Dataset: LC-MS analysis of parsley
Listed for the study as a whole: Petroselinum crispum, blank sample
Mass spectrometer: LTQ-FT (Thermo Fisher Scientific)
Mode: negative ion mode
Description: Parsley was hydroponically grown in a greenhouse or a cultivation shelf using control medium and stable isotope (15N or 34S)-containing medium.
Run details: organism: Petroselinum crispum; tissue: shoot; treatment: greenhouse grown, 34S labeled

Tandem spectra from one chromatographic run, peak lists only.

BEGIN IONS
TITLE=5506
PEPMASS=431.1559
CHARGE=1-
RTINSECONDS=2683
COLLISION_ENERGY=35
130.1745 24
136.9587 28
137.9733 37
182.9456 27
239.2505 14
269.2058 90
270.0522 16
281.1184 46
287.2953 17
319.1085 25
326.4021 31
341.9265 21
345.1142 26
376.7169 17
387.1583 90
388.1390 90
401.2254 45
413.7986 100
END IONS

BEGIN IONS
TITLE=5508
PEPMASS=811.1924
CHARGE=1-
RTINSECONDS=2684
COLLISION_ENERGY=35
767.1574 100
END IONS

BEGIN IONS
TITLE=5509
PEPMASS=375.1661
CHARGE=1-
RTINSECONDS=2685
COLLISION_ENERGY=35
155.1477 26
161.0274 23
168.9556 9
204.9685 8
253.1968 14
283.3026 14
287.0261 40
294.9305 17
313.2442 16
323.2971 30
327.2098 34
329.3075 45
331.0368 29
333.1793 26
345.2740 92
347.2607 21
355.2262 14
357.3064 100
END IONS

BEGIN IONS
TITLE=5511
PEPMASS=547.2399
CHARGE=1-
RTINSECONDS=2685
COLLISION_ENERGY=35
174.9394 9
192.9395 6
223.1133 5
293.0699 5
311.0999 21
325.1320 16
341.0658 6
371.2473 19
385.1580 60
415.2581 9
429.0778 9
443.2556 6
487.1806 17
501.2051 24
503.2215 12
511.2784 5
528.2842 100
529.2737 68
END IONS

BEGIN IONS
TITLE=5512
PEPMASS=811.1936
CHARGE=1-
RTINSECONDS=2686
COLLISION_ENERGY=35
767.2663 100
END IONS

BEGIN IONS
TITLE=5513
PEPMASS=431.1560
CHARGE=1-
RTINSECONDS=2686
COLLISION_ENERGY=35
269.3129 50
270.3363 72
294.3447 16
311.2736 16
312.1046 44
342.1023 28
345.2388 100
370.3547 95
372.2078 13
385.6938 20
386.3366 29
388.1141 75
389.3274 48
400.2302 19
402.0279 26
413.4619 81
415.2867 56
418.3366 61
END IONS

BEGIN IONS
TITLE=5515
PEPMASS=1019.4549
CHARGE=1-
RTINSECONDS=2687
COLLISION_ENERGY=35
843.4329 100
END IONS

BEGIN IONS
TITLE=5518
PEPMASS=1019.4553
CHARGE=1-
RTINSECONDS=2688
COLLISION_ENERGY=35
843.3970 100
1001.5303 5
END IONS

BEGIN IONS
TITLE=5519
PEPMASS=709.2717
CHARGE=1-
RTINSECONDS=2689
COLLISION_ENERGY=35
515.3889 7
533.3681 21
647.1793 7
649.3723 14
659.2918 21
673.3509 8
677.2133 49
679.2846 7
691.1843 100
END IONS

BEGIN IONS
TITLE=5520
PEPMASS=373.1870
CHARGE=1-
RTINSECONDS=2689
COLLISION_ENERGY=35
135.8239 11
184.2131 17
193.1497 12
198.9534 14
203.0858 7
225.0965 10
283.2305 13
313.3188 100
319.3546 38
325.1490 38
328.9139 25
337.2788 15
343.2451 81
345.1381 21
350.8640 21
354.2587 11
355.2432 71
358.2467 34
END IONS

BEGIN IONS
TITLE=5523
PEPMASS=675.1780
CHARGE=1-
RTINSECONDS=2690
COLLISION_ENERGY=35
345.1929 45
383.1481 100
427.2623 21
487.2753 23
495.3004 20
506.9246 25
511.1102 49
512.4826 25
513.3484 71
553.3327 26
585.1464 25
586.5069 25
612.6016 20
615.3708 86
631.3817 53
643.3398 42
656.2769 36
657.2386 36
END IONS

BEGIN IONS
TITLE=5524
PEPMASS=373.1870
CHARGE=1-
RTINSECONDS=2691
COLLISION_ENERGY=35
157.0635 9
191.0609 23
193.0666 18
241.0402 10
249.2589 22
285.2671 19
293.3053 12
297.2808 13
313.2752 100
319.0863 28
325.2427 48
329.3261 59
331.2362 9
332.0393 8
341.3221 14
343.1781 49
345.3366 32
355.3402 52
END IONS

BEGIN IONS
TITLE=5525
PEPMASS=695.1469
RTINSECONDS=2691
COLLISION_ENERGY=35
269.0258 5
501.4390 5
519.2721 49
563.2424 12
650.4972 10
651.2122 100
676.2625 12
677.3466 36
END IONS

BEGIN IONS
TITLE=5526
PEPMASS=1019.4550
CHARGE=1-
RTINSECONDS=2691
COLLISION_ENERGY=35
843.3965 100
END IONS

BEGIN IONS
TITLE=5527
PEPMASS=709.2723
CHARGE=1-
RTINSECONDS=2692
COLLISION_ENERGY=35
533.3171 15
647.3047 5
649.3275 15
659.2599 13
665.3532 5
673.2894 11
677.2252 41
679.2923 6
691.2099 100
END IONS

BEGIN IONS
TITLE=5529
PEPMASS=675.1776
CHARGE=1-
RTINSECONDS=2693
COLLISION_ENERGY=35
345.2573 10
363.2397 11
383.1752 100
511.2701 27
512.0684 14
513.2505 58
553.2502 9
555.2683 11
565.3559 11
585.1910 21
587.1914 14
599.4249 9
614.0809 14
615.3276 67
631.3011 36
643.2157 10
656.3329 30
657.1251 43
END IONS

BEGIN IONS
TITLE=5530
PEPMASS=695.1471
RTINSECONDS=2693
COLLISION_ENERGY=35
519.4234 12
651.1992 100
676.3906 5
677.4626 11
END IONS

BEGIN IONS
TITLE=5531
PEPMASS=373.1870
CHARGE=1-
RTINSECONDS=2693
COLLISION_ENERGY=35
119.0204 6
160.9884 10
236.9311 5
241.1557 6
249.2477 13
267.1573 6
275.1742 5
285.3333 4
311.3008 14
313.2399 71
325.3037 12
329.2573 22
337.1972 11
343.1122 100
344.8290 5
355.1965 45
358.0166 5
END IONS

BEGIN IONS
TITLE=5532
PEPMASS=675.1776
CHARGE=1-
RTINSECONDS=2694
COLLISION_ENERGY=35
274.9392 20
343.2214 25
345.1785 31
469.1212 22
487.1730 25
500.2764 20
504.2822 25
513.2552 62
514.2654 39
590.2382 22
615.3498 77
616.3640 100
631.4255 23
632.1552 54
640.1928 21
643.1298 29
657.3645 63
658.3474 30
END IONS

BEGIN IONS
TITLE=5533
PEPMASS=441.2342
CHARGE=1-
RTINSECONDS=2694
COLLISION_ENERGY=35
148.9844 11
175.9193 14
212.2252 15
220.2517 13
251.2720 16
279.1582 15
295.1053 26
298.2390 14
307.1289 72
321.3072 24
339.0829 37
353.0764 29
360.9754 14
367.2150 21
395.1446 100
397.4223 18
409.1677 26
423.2646 24
END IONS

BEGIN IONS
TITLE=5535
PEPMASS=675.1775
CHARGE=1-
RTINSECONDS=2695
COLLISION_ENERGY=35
383.0837 100
425.0399 6
586.6069 9
615.2669 5
631.1957 6
END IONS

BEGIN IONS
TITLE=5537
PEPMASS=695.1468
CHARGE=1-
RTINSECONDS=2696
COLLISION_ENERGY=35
269.0619 6
501.3766 5
509.4273 8
519.3611 55
563.1957 11
635.4069 6
650.5145 18
651.2448 100
659.4969 4
665.4144 5
676.3696 18
677.4306 94
END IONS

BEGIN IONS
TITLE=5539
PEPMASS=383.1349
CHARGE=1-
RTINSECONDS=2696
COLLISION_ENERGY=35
163.9725 28
179.0768 100
END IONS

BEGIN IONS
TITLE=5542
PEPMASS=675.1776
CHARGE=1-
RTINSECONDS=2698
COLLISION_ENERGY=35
316.0602 16
326.9521 17
367.0898 22
447.2523 22
514.2999 40
555.6162 13
572.4588 18
586.6098 25
588.0257 13
595.7339 14
615.4058 24
616.4089 100
631.6394 53
640.5146 22
644.1381 42
657.3259 34
658.2949 55
660.2126 14
END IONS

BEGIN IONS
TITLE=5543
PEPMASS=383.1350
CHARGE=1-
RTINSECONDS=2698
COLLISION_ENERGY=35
164.0854 25
179.1054 100
END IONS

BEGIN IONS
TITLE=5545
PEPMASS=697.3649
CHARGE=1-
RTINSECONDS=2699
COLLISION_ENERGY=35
359.4237 11
503.3941 11
520.6060 10
521.3755 59
609.3601 7
617.5119 6
635.5684 5
637.4632 9
649.4730 5
652.4545 8
653.2897 28
661.3763 5
667.2226 6
678.4076 36
679.4408 100
END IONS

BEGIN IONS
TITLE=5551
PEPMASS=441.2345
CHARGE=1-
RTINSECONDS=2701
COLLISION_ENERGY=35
152.8604 26
163.1977 55
189.1217 35
237.1247 66
250.9915 91
277.1298 24
279.1980 43
312.3871 21
325.1087 28
331.3159 25
339.3791 64
353.3889 49
365.1559 100
369.2425 43
395.3003 87
396.0120 23
397.6674 33
423.2709 76
END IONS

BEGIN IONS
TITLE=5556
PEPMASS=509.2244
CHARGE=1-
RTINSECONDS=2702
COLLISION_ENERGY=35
329.2314 29
333.1779 6
347.3128 77
377.1743 7
441.3877 7
463.1711 100
465.1601 5
481.2548 7
490.7358 6
491.3773 59
END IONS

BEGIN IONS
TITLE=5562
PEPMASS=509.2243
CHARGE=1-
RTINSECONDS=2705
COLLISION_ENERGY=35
329.3408 9
347.4174 15
463.2419 100
491.4003 22
END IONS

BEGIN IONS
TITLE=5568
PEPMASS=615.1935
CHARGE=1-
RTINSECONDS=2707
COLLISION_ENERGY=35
373.2495 11
399.2177 23
417.1903 15
541.2469 100
553.2551 52
571.1944 50
597.3246 15
END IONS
